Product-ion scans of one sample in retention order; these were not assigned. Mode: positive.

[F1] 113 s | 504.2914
dominant (>25%): 114.100 / 278.124 / 504.290
intermediate (5-25%): 160.112 / 262.128 / 279.127 / 324.133 / 488.296 / 502.334
minor (<5%): 95.056 / 97.000 / 109.075 / 115.104 / 123.091 / 137.108 / 151.126 / 181.064 / 239.223 / 263.129 / 280.128 / 306.119 / 341.261 / 391.239 / 407.232 / 411.113 / 476.295 / 489.301 / 502.267

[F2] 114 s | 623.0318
dominant (>25%): 477.985 / 540.004 / 558.015 / 623.031
intermediate (5-25%): 289.931 / 331.944 / 351.952 / 393.964 / 413.971 / 415.967 / 455.984 / 457.980 / 475.989 / 541.007
minor (<5%): 269.925 / 287.935 / 290.916 / 291.926 / 353.947 / 478.985

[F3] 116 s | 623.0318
dominant (>25%): 477.986 / 540.004 / 558.015 / 623.032
intermediate (5-25%): 289.930 / 331.945 / 351.951 / 393.964 / 413.971 / 415.967 / 455.984 / 457.980 / 475.991 / 541.006
minor (<5%): 125.966 / 269.924 / 287.937 / 290.916 / 291.927 / 311.938 / 329.948 / 353.948 / 373.956 / 395.962 / 478.986

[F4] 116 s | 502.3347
dominant (>25%): 114.101 / 502.335
intermediate (5-25%): 115.104 / 160.111 / 278.124
minor (<5%): 72.048 / 81.038 / 91.008 / 95.055 / 96.999 / 109.073 / 123.091 / 161.116 / 239.220 / 319.154 / 341.259 / 488.296 / 499.312 / 500.313

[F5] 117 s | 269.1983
dominant (>25%): 81.038 / 93.040 / 125.070 / 141.103 / 155.084
intermediate (5-25%): 67.021 / 79.022 / 83.017 / 83.054 / 91.024 / 95.057 / 97.035 / 97.070 / 105.042 / 107.057 / 109.072 / 111.054 / 121.075 / 123.089 / 135.091 / 149.111 / 153.105 / 156.090 / 205.177 / 223.186 / 227.020 / 243.017 / 245.032

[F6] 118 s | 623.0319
dominant (>25%): 477.986 / 540.004 / 558.015 / 623.032
intermediate (5-25%): 289.932 / 331.944 / 351.952 / 393.965 / 413.970 / 415.967 / 455.984 / 457.979 / 475.990 / 541.007
minor (<5%): 290.916 / 353.947 / 478.983

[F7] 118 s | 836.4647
dominant (>25%): 836.464
intermediate (5-25%): 567.259 / 682.326
minor (<5%): 330.180 / 386.145 / 440.156 / 458.170 / 568.264 / 569.257 / 683.331 / 684.332

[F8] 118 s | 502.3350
dominant (>25%): 114.101 / 502.335
intermediate (5-25%): 115.105 / 160.112
minor (<5%): 72.048 / 95.055 / 109.074 / 161.114 / 278.126 / 488.294 / 499.312 / 500.317

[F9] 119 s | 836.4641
dominant (>25%): 836.464
intermediate (5-25%): 567.262 / 682.326
minor (<5%): 386.146 / 458.169 / 568.264 / 569.264 / 683.329 / 684.328

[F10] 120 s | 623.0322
dominant (>25%): 477.985 / 540.005 / 623.031
intermediate (5-25%): 289.931 / 331.945 / 351.952 / 393.964 / 413.972 / 415.966 / 455.983 / 475.990 / 541.006 / 558.015
minor (<5%): 353.948 / 457.978

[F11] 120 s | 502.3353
dominant (>25%): 114.101 / 502.335
intermediate (5-25%): 115.105 / 160.112
minor (<5%): 72.047 / 95.056 / 109.073 / 161.115 / 341.257 / 488.294 / 499.313

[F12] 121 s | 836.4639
dominant (>25%): 836.464
intermediate (5-25%): 567.260 / 682.326
minor (<5%): 386.144 / 458.169 / 568.262 / 569.259 / 683.329 / 684.330

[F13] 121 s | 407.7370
dominant (>25%): 100.083 / 116.044 / 137.108 / 156.025 / 292.162
intermediate (5-25%): 101.086 / 102.026 / 114.994 / 121.038 / 135.056 / 142.009 / 157.028 / 161.038 / 161.109 / 162.070 / 168.027 / 182.044 / 182.098 / 201.107 / 208.062 / 243.156 / 246.098 / 264.108 / 270.194 / 291.180 / 333.118 / 397.300
minor (<5%): 111.090

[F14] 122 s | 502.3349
dominant (>25%): 114.101 / 502.334
intermediate (5-25%): 115.104 / 160.111
minor (<5%): 72.048 / 161.116 / 488.292

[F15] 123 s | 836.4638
dominant (>25%): 836.464
intermediate (5-25%): 567.261 / 682.327
minor (<5%): 386.145 / 458.167 / 568.263 / 569.261 / 683.330 / 684.331

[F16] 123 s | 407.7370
dominant (>25%): 100.083 / 116.044 / 156.026
intermediate (5-25%): 70.031 / 101.087 / 102.026 / 114.994 / 121.039 / 135.055 / 137.108 / 157.029 / 161.039 / 161.111 / 168.026 / 182.043 / 182.098 / 201.105 / 208.061 / 243.157 / 246.097 / 264.110 / 270.194 / 292.161 / 293.166 / 333.117 / 397.299
minor (<5%): 142.009 / 291.178

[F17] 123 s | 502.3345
dominant (>25%): 114.101 / 502.333
intermediate (5-25%): 160.111
minor (<5%): 72.047 / 105.041 / 115.104 / 161.114 / 488.299

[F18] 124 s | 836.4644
dominant (>25%): 836.464
intermediate (5-25%): 567.260 / 682.326
minor (<5%): 386.144 / 458.168 / 568.262 / 683.328 / 684.328

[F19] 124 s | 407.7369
dominant (>25%): 100.083 / 116.044 / 156.026
intermediate (5-25%): 70.031 / 101.086 / 102.026 / 114.995 / 121.039 / 135.056 / 137.108 / 142.009 / 157.028 / 158.025 / 161.038 / 168.027 / 182.044 / 182.097 / 201.106 / 208.063 / 243.156 / 246.098 / 264.110 / 270.193 / 292.161 / 333.117 / 397.299
minor (<5%): 236.112 / 398.304

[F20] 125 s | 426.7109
dominant (>25%): 182.098 / 301.110 / 350.142 / 420.119
intermediate (5-25%): 70.029 / 121.040 / 122.083 / 133.043 / 137.110 / 175.095 / 183.107 / 201.108 / 264.071 / 273.075 / 292.106 / 328.097 / 329.127 / 341.137 / 349.155 / 359.147 / 369.091 / 369.185 / 385.278 / 391.234 / 402.115 / 421.128 / 424.211 / 424.290

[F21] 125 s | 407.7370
dominant (>25%): 100.083 / 116.044 / 156.026 / 292.161
intermediate (5-25%): 70.031 / 101.086 / 102.026 / 114.994 / 121.038 / 135.056 / 137.108 / 142.008 / 157.030 / 161.038 / 161.111 / 168.027 / 182.043 / 182.098 / 201.105 / 208.063 / 236.115 / 243.156 / 246.096 / 264.110 / 270.193 / 333.118 / 397.300
minor (<5%): 155.121

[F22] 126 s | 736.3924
dominant (>25%): 364.167 / 556.326 / 557.329
intermediate (5-25%): 165.143 / 193.140 / 262.204 / 290.200 / 362.152 / 365.170 / 558.331
minor (<5%): 70.030 / 109.074 / 114.029 / 116.043 / 123.091 / 135.095 / 149.037 / 154.064 / 166.147 / 175.130 / 194.145 / 216.108 / 263.205 / 291.203 / 363.155 / 366.176 / 390.257 / 408.269

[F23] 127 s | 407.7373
dominant (>25%): 100.083 / 114.994 / 116.044 / 156.026
intermediate (5-25%): 70.031 / 101.086 / 102.026 / 121.039 / 135.056 / 137.109 / 157.030 / 161.037 / 161.110 / 168.027 / 182.045 / 182.098 / 201.107 / 208.062 / 218.101 / 243.155 / 246.099 / 264.110 / 270.194 / 292.162 / 333.116 / 397.299
minor (<5%): 236.105 / 355.247

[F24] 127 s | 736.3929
dominant (>25%): 364.168 / 556.325 / 557.329
intermediate (5-25%): 165.143 / 193.140 / 262.203 / 290.201 / 362.151 / 365.172 / 558.332
minor (<5%): 70.032 / 95.056 / 109.074 / 114.026 / 123.091 / 142.025 / 149.036 / 164.085 / 166.148 / 175.127 / 216.109 / 263.206 / 308.211 / 363.156 / 366.177 / 390.256 / 408.269 / 542.357

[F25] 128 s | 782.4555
dominant (>25%): 142.063 / 199.126 / 782.453
intermediate (5-25%): 114.065 / 168.027 / 168.081 / 229.138 / 263.126 / 264.108 / 292.162 / 407.232 / 469.250 / 504.323 / 554.302 / 555.308 / 584.316 / 667.385 / 669.384 / 697.400 / 698.404
minor (<5%): 143.066 / 156.080 / 370.189 / 376.215 / 520.311 / 532.244 / 632.304 / 738.463

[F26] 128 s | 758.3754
dominant (>25%): 758.374
intermediate (5-25%): 430.252 / 432.268 / 578.308 / 579.313 / 580.324 / 610.319 / 611.323 / 696.351 / 755.419
minor (<5%): 330.197 / 332.210 / 391.241 / 407.270 / 431.257 / 433.273 / 448.265 / 510.264 / 511.269 / 565.343 / 581.328 / 582.325 / 596.316 / 612.323 / 624.358 / 625.371 / 697.354 / 756.423

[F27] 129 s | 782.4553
dominant (>25%): 142.063 / 199.126 / 782.454
intermediate (5-25%): 114.064 / 143.066 / 156.079 / 168.080 / 229.139 / 292.162 / 469.251 / 504.322 / 520.322 / 554.303 / 555.308 / 584.312 / 667.387 / 669.374 / 697.403 / 698.403
minor (<5%): 86.065 / 168.028 / 263.127 / 376.218 / 388.164 / 407.231 / 470.251 / 632.299 / 738.467

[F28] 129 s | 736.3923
dominant (>25%): 364.168 / 556.325 / 557.329
intermediate (5-25%): 164.085 / 165.143 / 193.140 / 262.203 / 290.200 / 362.152 / 365.171 / 408.270 / 558.332
minor (<5%): 70.030 / 109.072 / 114.027 / 123.091 / 142.026 / 149.038 / 165.087 / 166.146 / 175.128 / 194.144 / 263.204 / 346.229 / 363.158 / 366.176 / 429.269 / 542.353

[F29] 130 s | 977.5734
dominant (>25%): 977.572
minor (<5%): 391.235 / 956.583

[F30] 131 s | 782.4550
dominant (>25%): 142.063 / 199.127 / 782.454
intermediate (5-25%): 86.065 / 114.064 / 143.066 / 156.079 / 168.027 / 168.081 / 229.138 / 292.162 / 469.249 / 554.303 / 555.306 / 584.315 / 667.386 / 697.400 / 698.405 / 766.459
minor (<5%): 208.062 / 263.125 / 376.215 / 388.162 / 407.230 / 470.252 / 520.319 / 669.379 / 738.465

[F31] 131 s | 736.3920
dominant (>25%): 364.168 / 556.325 / 557.329
intermediate (5-25%): 164.086 / 165.143 / 193.140 / 262.203 / 290.199 / 362.153 / 365.172 / 558.333
minor (<5%): 70.032 / 95.057 / 109.074 / 114.027 / 121.073 / 123.090 / 166.146 / 175.129 / 216.106 / 263.207 / 275.126 / 363.152 / 366.174 / 378.183 / 408.269 / 429.273 / 542.355

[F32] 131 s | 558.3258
dominant (>25%): 114.028 / 300.133 / 302.149 / 424.191 / 506.310 / 540.316
intermediate (5-25%): 70.031 / 97.035 / 116.044 / 152.046 / 154.064 / 167.122 / 170.060 / 177.144 / 205.142 / 210.096 / 238.092 / 292.215 / 301.136 / 303.152 / 352.168 / 396.196 / 425.194 / 434.291 / 442.205 / 507.312 / 524.320 / 541.320

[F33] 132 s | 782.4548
dominant (>25%): 142.063 / 199.126 / 782.454
intermediate (5-25%): 114.064 / 143.067 / 156.080 / 168.026 / 168.081 / 229.139 / 292.163 / 388.161 / 407.231 / 469.249 / 504.323 / 554.303 / 555.308 / 584.315 / 667.390 / 669.369 / 697.401 / 698.406 / 766.461
minor (<5%): 208.061 / 213.142 / 276.164 / 397.302 / 515.268 / 738.461

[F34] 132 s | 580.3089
dominant (>25%): 464.185 / 465.188
intermediate (5-25%): 281.087 / 380.161 / 392.162 / 580.308
minor (<5%): 194.061 / 278.088 / 282.092 / 308.137 / 322.115 / 324.131 / 376.202 / 378.144 / 379.152 / 381.164 / 393.165 / 411.143 / 418.179 / 434.173 / 466.190 / 490.275 / 562.294 / 563.299

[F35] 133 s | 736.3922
dominant (>25%): 364.167 / 556.325 / 557.329
intermediate (5-25%): 164.086 / 165.143 / 193.140 / 262.204 / 290.202 / 362.151 / 365.171 / 408.269 / 558.329
minor (<5%): 70.031 / 109.074 / 114.028 / 123.091 / 149.038 / 175.127 / 263.204 / 275.126 / 346.229 / 363.155 / 378.184 / 390.256 / 407.270 / 409.274 / 429.272 / 542.355

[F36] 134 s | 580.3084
dominant (>25%): 464.185
intermediate (5-25%): 281.088 / 380.161 / 392.161 / 465.188 / 580.307
minor (<5%): 194.062 / 278.090 / 282.091 / 308.137 / 322.116 / 324.130 / 376.202 / 378.146 / 381.162 / 393.165 / 411.145 / 418.178 / 466.190 / 490.272 / 546.302 / 562.297 / 563.303

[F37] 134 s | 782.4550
dominant (>25%): 142.063 / 199.126 / 782.454
intermediate (5-25%): 114.064 / 116.044 / 143.067 / 156.079 / 168.027 / 168.081 / 213.144 / 229.139 / 263.125 / 292.160 / 388.164 / 469.247 / 504.322 / 520.318 / 554.303 / 584.313 / 667.392 / 669.377 / 697.403 / 698.406 / 738.462 / 766.462
minor (<5%): 156.026 / 407.234 / 555.308

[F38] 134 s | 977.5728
dominant (>25%): 977.574
minor (<5%): 464.185 / 465.190 / 486.165 / 580.313 / 581.302 / 596.277

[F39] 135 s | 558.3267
dominant (>25%): 70.031 / 114.028 / 300.133 / 302.149 / 424.191 / 506.310
intermediate (5-25%): 97.035 / 116.044 / 123.017 / 152.049 / 154.064 / 167.122 / 170.061 / 177.143 / 205.142 / 210.094 / 292.216 / 301.137 / 303.152 / 308.212 / 352.166 / 396.197 / 425.194 / 442.201 / 507.313 / 524.321 / 540.317 / 541.318

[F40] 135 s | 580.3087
dominant (>25%): 464.185 / 465.188
intermediate (5-25%): 281.088 / 380.162 / 392.162 / 580.308
minor (<5%): 278.089 / 282.092 / 308.136 / 322.117 / 324.133 / 376.202 / 378.144 / 381.165 / 393.166 / 411.146 / 418.179 / 466.192 / 490.272 / 491.279 / 546.300 / 562.298

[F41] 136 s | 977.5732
dominant (>25%): 977.573
minor (<5%): 464.180 / 580.305 / 596.274 / 610.313

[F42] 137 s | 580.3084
dominant (>25%): 464.185
intermediate (5-25%): 281.087 / 380.161 / 392.163 / 465.189 / 580.307
minor (<5%): 278.087 / 308.138 / 322.118 / 324.133 / 376.202 / 381.167 / 393.163 / 411.142 / 466.191 / 490.274 / 546.302 / 562.297

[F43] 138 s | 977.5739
dominant (>25%): 977.573
minor (<5%): 464.189 / 580.309 / 610.319

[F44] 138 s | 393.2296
dominant (>25%): 149.000 / 203.099 / 249.133 / 293.135 / 391.241
intermediate (5-25%): 86.066 / 93.041 / 95.059 / 105.041 / 119.057 / 121.038 / 135.055 / 139.099 / 150.004 / 168.028 / 181.110 / 196.040 / 261.079 / 263.147 / 263.197 / 273.170 / 294.134 / 304.190 / 333.141 / 335.184 / 349.191 / 351.292 / 391.301

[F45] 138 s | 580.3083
dominant (>25%): 464.185 / 465.188
intermediate (5-25%): 281.088 / 380.160 / 392.162 / 580.308
minor (<5%): 114.101 / 278.087 / 308.136 / 309.135 / 322.118 / 324.133 / 376.205 / 378.145 / 381.162 / 393.165 / 466.192 / 490.274 / 546.303 / 546.374 / 562.297

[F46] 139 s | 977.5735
dominant (>25%): 977.573
minor (<5%): 580.307

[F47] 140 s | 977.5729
dominant (>25%): 977.573

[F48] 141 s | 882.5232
dominant (>25%): 882.524
intermediate (5-25%): 767.455 / 790.226 / 791.230 / 850.244
minor (<5%): 140.083 / 182.008 / 200.018 / 200.110 / 403.123 / 410.083 / 488.301 / 577.061 / 581.077 / 586.292 / 586.348 / 768.244 / 768.460 / 792.222 / 804.220 / 806.208 / 826.202 / 828.200 / 851.249 / 852.244 / 864.236 / 865.245 / 866.237

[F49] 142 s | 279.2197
dominant (>25%): 67.020 / 81.038 / 95.056 / 109.074
intermediate (5-25%): 91.024 / 93.039 / 96.061 / 105.043 / 107.058 / 121.075 / 131.060 / 133.077 / 135.095 / 137.109 / 145.077 / 149.109 / 173.112
minor (<5%): 69.036 / 79.021 / 82.040 / 83.052 / 119.060 / 123.089 / 132.064 / 135.056 / 148.999 / 163.092 / 191.124

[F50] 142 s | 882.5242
dominant (>25%): 790.224 / 850.245 / 882.524
intermediate (5-25%): 791.225 / 792.222 / 826.201 / 827.203 / 851.248 / 852.245 / 864.240 / 866.237
minor (<5%): 140.084 / 171.986 / 182.008 / 200.112 / 353.017 / 410.072 / 577.062 / 579.060 / 580.180 / 581.077 / 767.464 / 768.243 / 804.214 / 806.209 / 828.196 / 865.237 / 867.245

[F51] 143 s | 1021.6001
dominant (>25%): 1021.598
minor (<5%): 1019.594

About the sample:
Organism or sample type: Moorena bouillonii
MS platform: impact HD
Latitude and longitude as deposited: 13.45 N, 144.66 E
Extract: dichloromethane-methanol (2:1)
Material: cyanobacterial biomass
Shrimp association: nonshrimp
Setting: Guam
Dataset: Moorena bouillonii extracts
